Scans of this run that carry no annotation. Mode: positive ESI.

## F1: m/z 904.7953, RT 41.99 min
dominant, >60% | 74.046,624.602
major, 25-60% | 623.500,184.037,85.090,626.578,602.518
minor, 5-25% | 75.082,625.277,81.060,101.852,604.294,603.555,604.696,82.976,93.066,625.732,601.491

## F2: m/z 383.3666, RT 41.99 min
dominant, >60% | 356.742
minor, 5-25% | 58.952,57.011,94.983,338.406,328.070,102.131
trace, <5% | 123.149,147.092,366.324,70.990,81.085,69.078,327.179,135.049,97.004,162.116,111.124

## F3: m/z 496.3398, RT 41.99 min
dominant, >60% | 184.028,104.120,496.345
minor, 5-25% | 478.278,440.203,86.066,384.076
trace, <5% | 383.196,95.048,327.970,71.063,85.061,56.998,313.358,109.093,240.172,81.019,60.039

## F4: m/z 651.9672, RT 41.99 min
dominant, >60% | 552.008,509.939
major, 25-60% | 383.724,425.792,467.818
minor, 5-25% | 524.894,583.952,483.051,356.016,525.220,468.221,265.233,398.950,466.984,441.219,426.440,513.901,584.581

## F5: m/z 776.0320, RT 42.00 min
dominant, >60% | 428.749,470.814,516.768,718.013,512.767,607.993
major, 25-60% | 513.139,386.746,580.798,554.968,469.840,544.729,545.052,593.894,486.051,528.868,443.880,385.769

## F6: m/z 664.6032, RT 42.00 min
dominant, >60% | 496.297,552.267,608.402
major, 25-60% | 495.325,369.447
minor, 5-25% | 540.868,513.812,622.945,456.739,551.349,498.936,440.139,414.745,496.891,439.278,429.910,471.806
trace, <5% | 607.388

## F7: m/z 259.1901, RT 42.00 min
dominant, >60% | 147.083,133.092
major, 25-60% | 119.154,105.140,161.035,95.114,81.109,175.053,203.141,107.126
minor, 5-25% | 109.114,56.973,121.108,68.986,90.988,189.136,135.137,54.969

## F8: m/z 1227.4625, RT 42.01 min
dominant, >60% | 621.889
major, 25-60% | 623.085,622.666,496.693,540.961,513.759
minor, 5-25% | 620.850,149.000,538.843,539.823,527.843,135.048,455.713,358.877,511.968,456.998,666.000,462.846

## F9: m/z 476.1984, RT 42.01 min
dominant, >60% | 142.042,302.028,240.020,241.085
major, 25-60% | 372.202,148.985,300.870,226.966,239.061,225.955,298.196,149.970,222.934,356.006,221.991,166.907,461.551,228.037

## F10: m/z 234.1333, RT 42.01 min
dominant, >60% | 56.989,179.119
minor, 5-25% | 95.093,123.076,109.053,81.058,101.111
trace, <5% | 217.256,121.122,82.991,175.106,68.998,54.961,147.077,193.024,107.044,163.115,218.960

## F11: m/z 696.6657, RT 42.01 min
dominant, >60% | 74.045
minor, 5-25% | 554.926,512.906,327.234,328.257,527.799,586.900,84.913,577.694,423.467
trace, <5% | 485.813,470.922,97.068,679.660,636.889,70.935,381.194,68.977

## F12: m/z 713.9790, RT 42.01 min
dominant, >60% | 508.847,466.849,424.821,382.759
major, 25-60% | 576.987,354.817,439.732,481.778,512.674,603.965,540.883,563.011
minor, 5-25% | 604.295,397.703,513.004,534.880,509.317,398.092

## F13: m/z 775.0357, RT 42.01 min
dominant, >60% | 315.323,509.878
major, 25-60% | 541.858,714.981,467.840,578.025,314.364,513.807,605.107,383.748,425.712,426.073,590.922,440.810
minor, 5-25% | 482.777,424.780,184.062,494.789

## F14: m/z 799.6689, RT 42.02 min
dominant, >60% | 184.046
major, 25-60% | 525.520
minor, 5-25% | 526.505,524.460,553.563,554.530,86.119,552.562
trace, <5% | 95.096,185.020,81.002,125.067,582.465,523.599,241.136,110.105,239.159,97.064

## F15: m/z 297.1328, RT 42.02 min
dominant, >60% | 227.017
major, 25-60% | 54.910,225.116,91.015,57.067,282.902
minor, 5-25% | 226.028,72.993,81.043,229.047,281.062,109.084,97.021,71.018,95.070,93.026,68.958,83.078

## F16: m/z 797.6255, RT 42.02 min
dominant, >60% | 524.519
major, 25-60% | 552.525,523.534
minor, 5-25% | 551.543,95.086,184.012,239.275
trace, <5% | 70.990,109.118,580.624,496.476,81.087,211.220,83.097,123.104,495.504,240.248,69.055

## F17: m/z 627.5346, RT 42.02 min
dominant, >60% | 341.335
minor, 5-25% | 81.084,119.132,97.099,109.056,91.038,93.063,203.255,71.033,67.056,133.116,105.123,107.030,121.017,85.107,68.999,161.036,395.461

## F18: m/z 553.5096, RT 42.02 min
dominant, >60% | 553.505
minor, 5-25% | 71.038,240.213,85.033,239.205,109.118,83.025,81.078,241.143,82.085,68.998
trace, <5% | 222.170,85.955,110.071,67.015,123.077,84.036,221.094

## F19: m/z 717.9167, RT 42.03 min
dominant, >60% | 370.412,369.296
major, 25-60% | 184.033,386.808,428.844,485.946,523.998,580.912,608.079,512.844,471.015
minor, 5-25% | 161.035,544.924,356.804,400.764,147.104,565.993,516.784

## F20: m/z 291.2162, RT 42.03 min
dominant, >60% | 121.057,56.969
major, 25-60% | 273.215,197.054,85.064
minor, 5-25% | 58.955,105.039,95.112,109.115,179.197,69.047,123.038,135.135,137.007,215.017,148.929,199.201,243.220

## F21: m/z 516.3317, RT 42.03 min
dominant, >60% | 102.108
major, 25-60% | 119.028
minor, 5-25% | 355.224,327.223,85.048,88.068
trace, <5% | 135.095,133.075,404.279,89.048,369.110,298.134,421.977,136.983,216.114,498.780,259.990,415.069

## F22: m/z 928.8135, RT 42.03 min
dominant, >60% | 928.804
major, 25-60% | 606.480,604.622,95.003,605.541,91.117,343.325,137.000,629.464,120.065,631.601,478.344,601.495,96.131,627.463
minor, 5-25% | 116.948,475.120,603.613

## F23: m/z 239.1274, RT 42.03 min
dominant, >60% | 221.012
major, 25-60% | 91.035,73.064,56.991,105.001
minor, 5-25% | 89.052,123.099,133.090,121.079,58.946,119.062,95.064,109.075,160.964,71.076,163.112,137.007,197.006

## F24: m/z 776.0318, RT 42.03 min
dominant, >60% | 512.859,513.930,470.938,566.917,387.477,481.268,444.704,546.012
major, 25-60% | 582.097,594.822,719.064,529.070,471.831,518.508,517.989,609.041,356.736,384.464

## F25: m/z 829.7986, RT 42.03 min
dominant, >60% | 571.628
major, 25-60% | 570.670,524.592
minor, 5-25% | 523.552,225.274
trace, <5% | 81.053,272.339,109.081,85.065,226.196,97.036,184.069,123.117,83.048,71.055,111.084,524.125,96.106

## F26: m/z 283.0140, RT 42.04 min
dominant, >60% | 142.117
minor, 5-25% | 54.894

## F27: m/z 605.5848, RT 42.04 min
dominant, >60% | 95.131,81.061,83.079,109.091,97.122
major, 25-60% | 69.055,299.292,346.352,570.628,121.069,265.263,67.068,135.176,111.070,266.216,82.019,96.061,70.984

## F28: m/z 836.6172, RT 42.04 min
dominant, >60% | 184.084
minor, 5-25% | 185.110,654.525,86.058,778.628
trace, <5% | 563.410,279.199,104.108,577.315,431.204,313.335,70.966,124.974,564.618,538.781,599.647,778.959,286.083

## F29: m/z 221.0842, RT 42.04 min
dominant, >60% | 148.960
minor, 5-25% | 73.013,93.089,56.941,177.066,74.979
trace, <5% | 209.138,68.965,134.999,121.063,195.088,94.895,163.032,208.819,91.994,73.970,81.070,138.911

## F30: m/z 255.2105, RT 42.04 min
dominant, >60% | 56.929,69.057,199.173
major, 25-60% | 54.895,95.122,109.111,145.176,80.941,173.101,114.034,142.048,212.998,83.056,111.092,159.003,147.087,157.030,123.157

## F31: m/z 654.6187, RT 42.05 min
dominant, >60% | 555.932
major, 25-60% | 587.919,528.996,582.307,514.445,531.981,581.900,108.964,555.451,111.027,529.380
minor, 5-25% | 556.314,514.076,356.016,340.033,91.099,337.193,320.033

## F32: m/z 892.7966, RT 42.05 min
dominant, >60% | 262.284
major, 25-60% | 184.021,624.438,612.570
minor, 5-25% | 549.361,109.094,270.328,338.810,625.614,506.266,807.575,355.083,780.511,735.715,542.495,575.480,147.139,619.873

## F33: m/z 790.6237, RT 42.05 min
dominant, >60% | 184.024
minor, 5-25% | 142.056,185.023,186.027,86.031
trace, <5% | 87.992,649.617,124.886,731.484,755.500,87.018,418.129,766.820,164.059,491.320,204.085,490.059

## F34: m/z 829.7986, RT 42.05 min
dominant, >60% | 572.601,571.560
major, 25-60% | 524.493,525.552
minor, 5-25% | 570.544,523.441,95.024,184.003,81.068,225.239,109.088,575.500,549.659
trace, <5% | 226.285,577.536,83.012,572.140,121.089

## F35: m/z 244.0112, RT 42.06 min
dominant, >60% | 83.111,54.950
minor, 5-25% | 72.951,159.961,216.040,111.973
trace, <5% | 129.961,188.080,95.078,162.053,158.000,169.963,68.987,114.054,57.931,136.166,109.082,81.002

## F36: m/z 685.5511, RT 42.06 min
dominant, >60% | 570.606
minor, 5-25% | 360.005,430.088,359.056,184.145
trace, <5% | 429.013,72.923,70.878,239.056,284.105,299.040,67.065,109.094,97.045,149.138,570.171,370.121,135.072

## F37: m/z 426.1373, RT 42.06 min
dominant, >60% | 355.714
major, 25-60% | 228.947,271.069
minor, 5-25% | 383.898,349.118,383.421
trace, <5% | 369.814,384.352,369.451,282.065,247.094,202.123,184.111,391.101,83.113,230.754,285.116,291.064

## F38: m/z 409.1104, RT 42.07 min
dominant, >60% | 228.986,271.033
minor, 5-25% | 349.004,95.032,353.023,57.060
trace, <5% | 83.099,211.082,123.094,189.209,80.968,69.094,355.689,288.894,355.121,245.159,380.771,101.023

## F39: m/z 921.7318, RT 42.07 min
dominant, >60% | 653.544,836.602,776.695
major, 25-60% | 633.311,575.750,225.094,318.161,270.032,659.168,372.155,643.805,239.203,624.624,328.118,313.853,359.979,292.281,89.958

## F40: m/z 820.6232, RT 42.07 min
dominant, >60% | 184.022
major, 25-60% | 575.573,549.618,547.496,521.388,523.553
minor, 5-25% | 95.091,577.537,80.978,97.036,551.346,120.957,71.074,265.285
trace, <5% | 109.009,637.348,83.063,538.970

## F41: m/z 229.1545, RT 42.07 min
dominant, >60% | 100.093
minor, 5-25% | 69.027,54.954,114.069,88.062,115.059,95.063,105.099,159.061,145.033,83.075,121.040,133.069,109.046
trace, <5% | 173.083,187.169,142.099,147.054

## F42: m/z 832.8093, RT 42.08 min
dominant, >60% | 184.091,573.559,572.594
major, 25-60% | 571.534,525.532,649.559
minor, 5-25% | 526.468,773.599,524.530,86.049,356.013,146.942,526.859,135.062,226.114,109.027,71.053,111.120

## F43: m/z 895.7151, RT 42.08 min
dominant, >60% | 599.600,575.614
major, 25-60% | 601.481,97.129,95.047,597.711,263.125
minor, 5-25% | 339.242,640.479,623.476,133.164,811.619,121.000,337.411,162.979,118.971,80.903,393.482

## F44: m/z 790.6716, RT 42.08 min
dominant, >60% | 184.089
major, 25-60% | 142.098
minor, 5-25% | 185.141,186.110,88.097,86.051
trace, <5% | 649.585,731.639,773.302,124.981,104.108,605.674,601.557,95.121,690.842,264.067,542.952,716.247

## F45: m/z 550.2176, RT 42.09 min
dominant, >60% | 384.716
major, 25-60% | 426.887,468.919
minor, 5-25% | 357.127,510.899,241.094,239.123,240.134,223.090,383.678,227.142
trace, <5% | 372.122,220.916,511.288,298.161,148.972,228.063,300.056

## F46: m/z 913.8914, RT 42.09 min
dominant, >60% | 564.555
major, 25-60% | 614.523,626.571,640.547,95.117,109.024,81.046,563.422,654.480,628.469,576.554,600.711,84.982,119.091,590.528,616.581,653.697,592.403

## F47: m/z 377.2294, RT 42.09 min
dominant, >60% | 336.202
major, 25-60% | 335.167
minor, 5-25% | 135.087,184.921,237.190,255.203,88.013,359.871,332.294,70.970,222.938,273.985,232.028,129.134,120.989,361.147,73.004,316.026

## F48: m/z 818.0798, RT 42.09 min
dominant, >60% | 183.918
minor, 5-25% | 552.954,185.006,511.015,354.985,86.072,358.867,384.701,186.185,521.885,511.821,149.077,495.828,539.740,526.252,124.955,491.254,621.416

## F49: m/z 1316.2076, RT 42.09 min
dominant, >60% | 369.374
minor, 5-25% | 147.014,135.013,190.976,161.034,148.956,175.054,370.024
trace, <5% | 644.029,313.208,304.920,145.190,911.746,676.406,995.137,232.969,121.082,370.944

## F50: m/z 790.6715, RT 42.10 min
dominant, >60% | 142.050
major, 25-60% | 314.315,184.057
minor, 5-25% | 143.026,88.074,774.383,186.009
trace, <5% | 185.020,732.532,773.595,109.072,650.577,187.066,756.864,96.132,283.177,470.739,737.955

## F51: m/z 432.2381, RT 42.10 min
dominant, >60% | 119.069
major, 25-60% | 135.024
minor, 5-25% | 361.843,68.982,355.279,167.076,72.909,98.967
trace, <5% | 159.025,415.283,129.042,147.003,132.990,91.071,89.064,362.197,102.029,73.986

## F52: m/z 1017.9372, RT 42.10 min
dominant, >60% | 369.295,370.365
major, 25-60% | 147.016,161.115,175.072,95.067,149.163,109.098
minor, 5-25% | 80.924,264.207,135.086,233.146,119.089,203.242,288.063,133.121,258.130,121.146

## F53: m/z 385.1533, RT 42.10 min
dominant, >60% | 226.999,358.668
major, 25-60% | 225.029,223.015,226.110,91.098,301.116,167.060,149.023
minor, 5-25% | 240.935,72.939,239.118,297.046,228.999,240.111,299.046,222.110,227.883

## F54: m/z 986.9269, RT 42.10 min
dominant, >60% | 338.247
major, 25-60% | 369.298,85.051
minor, 5-25% | 170.038,129.957,287.813,96.994,135.167,81.012,321.240,247.137,121.054,951.992,550.288,649.405,161.110,243.141,604.575

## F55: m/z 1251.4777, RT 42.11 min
dominant, >60% | 620.948
major, 25-60% | 496.877,538.957
minor, 5-25% | 511.805,356.927,619.974,147.177,510.902,560.912,618.953,454.746,384.822,699.122,105.039,468.928,526.080,615.120,578.631

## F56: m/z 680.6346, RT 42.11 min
dominant, >60% | 551.415,607.408,495.281
major, 25-60% | 662.582,663.557
minor, 5-25% | 514.860,556.994,607.790,627.583,472.830,409.278,369.695,369.151,487.275,556.547,257.254,120.998,460.475

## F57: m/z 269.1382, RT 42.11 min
dominant, >60% | 99.059,56.969
major, 25-60% | 100.035,54.989,158.133
minor, 5-25% | 71.093,88.020,69.006,234.865,168.088,83.065,109.120,196.057,95.128,110.997,55.911,227.828,57.958

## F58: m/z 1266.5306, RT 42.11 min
dominant, >60% | 700.082
major, 25-60% | 105.107,369.386,616.898,175.062,560.964,640.119,616.112,356.666,594.725,147.141,744.581,563.013,744.169,355.797,357.078
minor, 5-25% | 511.887,658.844

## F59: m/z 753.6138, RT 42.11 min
dominant, >60% | 184.068
major, 25-60% | 185.067
minor, 5-25% | 186.093,570.579
trace, <5% | 86.049,550.858,124.988,382.780,87.086,466.956

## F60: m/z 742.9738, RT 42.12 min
dominant, >60% | 537.924,619.921,495.912
major, 25-60% | 184.064,511.047,453.727,426.660,411.666
minor, 5-25% | 482.763,468.762,510.664,524.974,426.988,469.144,412.077,620.346,494.706,700.791

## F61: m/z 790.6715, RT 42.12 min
dominant, >60% | 184.099
major, 25-60% | 142.134
minor, 5-25% | 143.030,88.063,86.049
trace, <5% | 315.261,651.528,144.090,125.070,493.383,264.214,135.148,522.401,185.948,184.947,89.087,521.357,137.042

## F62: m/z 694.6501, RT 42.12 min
dominant, >60% | 552.980
major, 25-60% | 511.015,384.707,526.026,468.857
minor, 5-25% | 584.942,557.840,441.871,400.779,483.999,635.016,514.843,468.516,398.945,426.500,551.239,426.899,399.907

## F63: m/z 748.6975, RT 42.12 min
dominant, >60% | 100.067,184.104
minor, 5-25% | 385.319,107.112,184.983
trace, <5% | 544.023,625.882,624.943,484.057,344.135,607.432,119.156,514.808,473.937,327.739,357.173,266.289,624.370

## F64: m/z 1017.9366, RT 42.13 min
dominant, >60% | 370.395,369.365
major, 25-60% | 161.079,147.058,175.096,135.116,257.065
minor, 5-25% | 80.985,123.027,371.162,148.089,148.998,95.025,107.131,136.017,161.941,203.257,133.073

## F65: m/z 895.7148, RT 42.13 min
dominant, >60% | 95.119
major, 25-60% | 600.720,337.293,81.053,147.070,574.739,600.292,263.043,157.127,184.127,109.085,661.279,335.134,576.376,536.199,148.943,161.011,867.831

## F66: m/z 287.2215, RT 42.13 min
dominant, >60% | 175.106,135.095,147.081,95.099,161.085,109.147,133.044,81.087
major, 25-60% | 121.133,107.098,119.062,123.122,93.098,69.016,83.031,57.021,105.037,189.100

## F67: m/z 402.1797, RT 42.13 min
dominant, >60% | 297.063,227.022,225.024,241.158
major, 25-60% | 223.064,220.961,300.969,99.037,238.942
minor, 5-25% | 148.936,167.040,240.163,73.041,299.071,296.151,222.145,315.277,229.065

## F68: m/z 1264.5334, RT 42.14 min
dominant, >60% | 355.686
major, 25-60% | 369.294,700.213,535.786,107.145,161.146,91.070,531.939,595.991,95.094,499.801,119.008,655.983,461.681,490.809,551.861,698.050,467.902

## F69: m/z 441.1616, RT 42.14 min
dominant, >60% | 99.083
major, 25-60% | 352.048
minor, 5-25% | 356.690,370.810,159.066,357.164,381.245
trace, <5% | 398.812,265.255,180.871,97.077,56.927,121.144,119.041,135.125,85.020,385.069,247.155

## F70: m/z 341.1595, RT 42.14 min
dominant, >60% | 98.973,73.017,91.059
major, 25-60% | 324.979
minor, 5-25% | 54.901,56.919,71.010,159.095,95.128,69.030,299.163,119.099
trace, <5% | 81.003,109.098,187.023,285.162,229.134,135.055

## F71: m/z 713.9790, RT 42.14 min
dominant, >60% | 426.767,510.924,384.768,468.840,578.907
major, 25-60% | 606.059,514.864,542.881,441.722,483.820,591.966
minor, 5-25% | 399.678,563.913,564.793,467.775,357.010,515.724,479.914

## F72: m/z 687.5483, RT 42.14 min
dominant, >60% | 511.190,653.492,227.168,397.057
major, 25-60% | 363.152,653.798,132.973,320.302,415.471,161.001,387.359,209.136,370.275,670.259,307.197,498.977,319.165,483.262

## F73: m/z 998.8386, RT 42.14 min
dominant, >60% | 142.095
minor, 5-25% | 380.130,406.423,149.071,184.025,526.169,319.007,439.864,914.245,601.467,755.774,477.258,346.129,575.656,268.211,495.937,87.887,822.104

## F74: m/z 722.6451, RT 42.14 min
dominant, >60% | 73.994
minor, 5-25% | 361.269,101.984,74.992,203.123,364.300,202.210,123.165,83.048,184.045
trace, <5% | 94.959,93.033,243.901,408.059,97.034,75.980,568.049,312.996

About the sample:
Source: Homo sapiens
Acquired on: Orbitrap Eclipse
Method: MS/MS in quadrupole linear ion trap
Material: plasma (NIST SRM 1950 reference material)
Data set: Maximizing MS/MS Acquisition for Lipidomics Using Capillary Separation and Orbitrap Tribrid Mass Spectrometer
